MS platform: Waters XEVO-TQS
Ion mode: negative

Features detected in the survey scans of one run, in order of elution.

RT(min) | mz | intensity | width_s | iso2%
8.50 | 133.415 | 2.8e6 | 32 | -
8.50 | 296.922 | 2.6e6 | 16 | -
8.50 | 134.759 | 1.8e6 | 50 | -
8.50 | 294.681 | 1.6e6 | 26 | -
8.50 | 171.700 | 1.3e6 | 21 | -
8.50 | 274.708 | 1.2e6 | 21 | -
8.54 | 149.100 | 8.4e6 | 13 | -
8.54 | 296.794 | 3.0e6 | 11 | -
8.54 | 146.859 | 2.6e6 | 11 | -
8.54 | 165.298 | 2.5e6 | 40 | -
8.54 | 134.119 | 1.2e6 | 21 | -
8.58 | 148.972 | 1.0e7 | 11 | -
8.58 | 115.104 | 9.9e6 | 11 | -
8.58 | 148.780 | 9.4e6 | 8 | -
8.58 | 149.164 | 9.2e6 | 11 | -
8.58 | 114.848 | 9.1e6 | 11 | -
8.58 | 149.036 | 9.1e6 | 11 | -
8.58 | 148.716 | 8.7e6 | 8 | -
8.58 | 115.168 | 8.5e6 | 13 | -
8.58 | 148.844 | 8.3e6 | 11 | -
8.58 | 148.908 | 7.9e6 | 11 | -
8.58 | 114.720 | 7.6e6 | 11 | -
8.58 | 114.784 | 7.6e6 | 13 | -
8.58 | 148.652 | 7.5e6 | 11 | -
8.58 | 148.588 | 7.5e6 | 13 | -
8.58 | 114.912 | 7.4e6 | 11 | -
8.58 | 114.976 | 7.4e6 | 16 | -
8.58 | 115.040 | 7.3e6 | 11 | -
8.58 | 114.592 | 7.3e6 | 11 | -
8.58 | 114.464 | 4.9e6 | 11 | -
8.58 | 114.528 | 4.7e6 | 13 | -
8.58 | 172.404 | 1.4e6 | 16 | -
8.58 | 88.854 | 1.3e6 | 13 | -
8.63 | 233.031 | 2.5e6 | 58 | -
8.63 | 216.450 | 1.2e6 | 32 | -
8.67 | 164.658 | 2.9e6 | 55 | -
8.67 | 120.802 | 2.2e6 | 53 | -
8.67 | 232.647 | 2.0e6 | 63 | -
8.67 | 140.521 | 1.3e6 | 18 | -
8.67 | 280.661 | 1.3e6 | 16 | -
8.71 | 164.914 | 4.2e6 | 26 | -
8.71 | 191.418 | 4.2e6 | 34 | -
8.71 | 164.786 | 3.9e6 | 55 | -
8.71 | 194.427 | 3.4e6 | 18 | -
8.71 | 121.186 | 2.8e6 | 37 | -
8.71 | 121.250 | 2.1e6 | 61 | -
8.71 | 191.482 | 2.1e6 | 21 | -
8.71 | 121.122 | 2.0e6 | 50 | -
8.71 | 120.930 | 1.8e6 | 79 | -
8.71 | 136.936 | 1.4e6 | 29 | -
8.71 | 110.494 | 1.3e6 | 21 | -
8.71 | 191.995 | 1.2e6 | 21 | -
8.71 | 127.973 | 1.2e6 | 24 | -
8.71 | 283.542 | 1.1e6 | 21 | -
8.76 | 232.967 | 3.3e6 | 26 | -
8.76 | 164.529 | 3.0e6 | 53 | -
8.76 | 119.265 | 2.5e6 | 32 | -
8.76 | 232.519 | 2.5e6 | 32 | -
8.76 | 232.391 | 2.4e6 | 18 | -
8.76 | 233.288 | 1.9e6 | 26 | -
8.76 | 216.963 | 1.8e6 | 32 | -
8.76 | 140.713 | 1.8e6 | 24 | -
8.76 | 232.775 | 1.7e6 | 34 | -
8.76 | 120.546 | 1.2e6 | 32 | -
8.76 | 210.689 | 1.2e6 | 29 | -
8.80 | 120.674 | 3.1e6 | 13 | -
8.80 | 216.835 | 2.0e6 | 21 | -
8.80 | 233.160 | 1.8e6 | 13 | -
8.80 | 121.314 | 1.8e6 | 47 | -
8.85 | 155.118 | 1.9e6 | 87 | -
8.85 | 120.994 | 1.5e6 | 53 | -
8.85 | 120.866 | 1.5e6 | 61 | -
8.89 | 165.106 | 4.5e6 | 34 | -
8.89 | 164.850 | 4.3e6 | 37 | -
8.89 | 209.024 | 3.3e6 | 21 | -
8.89 | 237.257 | 2.5e6 | 8 | -
8.89 | 314.975 | 1.6e6 | 29 | -
8.89 | 140.585 | 9.6e5 | 37 | -
8.93 | 194.555 | 5.9e6 | 13 | -
8.93 | 164.722 | 3.7e6 | 45 | -
8.93 | 172.980 | 3.6e6 | 50 | -
8.93 | 165.234 | 3.4e6 | 47 | -
8.93 | 164.593 | 2.7e6 | 55 | -
8.93 | 120.610 | 2.4e6 | 16 | -
8.93 | 164.465 | 2.2e6 | 24 | -
8.93 | 234.760 | 1.7e6 | 16 | -
8.93 | 140.649 | 1.7e6 | 90 | -
8.93 | 154.670 | 1.6e6 | 16 | -
8.93 | 211.393 | 1.4e6 | 21 | -
8.93 | 253.069 | 1.4e6 | 37 | -
8.93 | 111.198 | 1.3e6 | 21 | -
8.93 | 210.625 | 1.3e6 | 47 | -
8.98 | 165.042 | 4.2e6 | 50 | -
8.98 | 172.788 | 3.4e6 | 90 | -
8.98 | 252.941 | 1.7e6 | 24 | -
8.98 | 217.027 | 1.5e6 | 18 | -
8.98 | 118.497 | 1.4e6 | 24 | -
8.98 | 137.000 | 1.2e6 | 18 | -
8.98 | 293.081 | 1.2e6 | 21 | -
8.98 | 110.750 | 1.1e6 | 18 | -
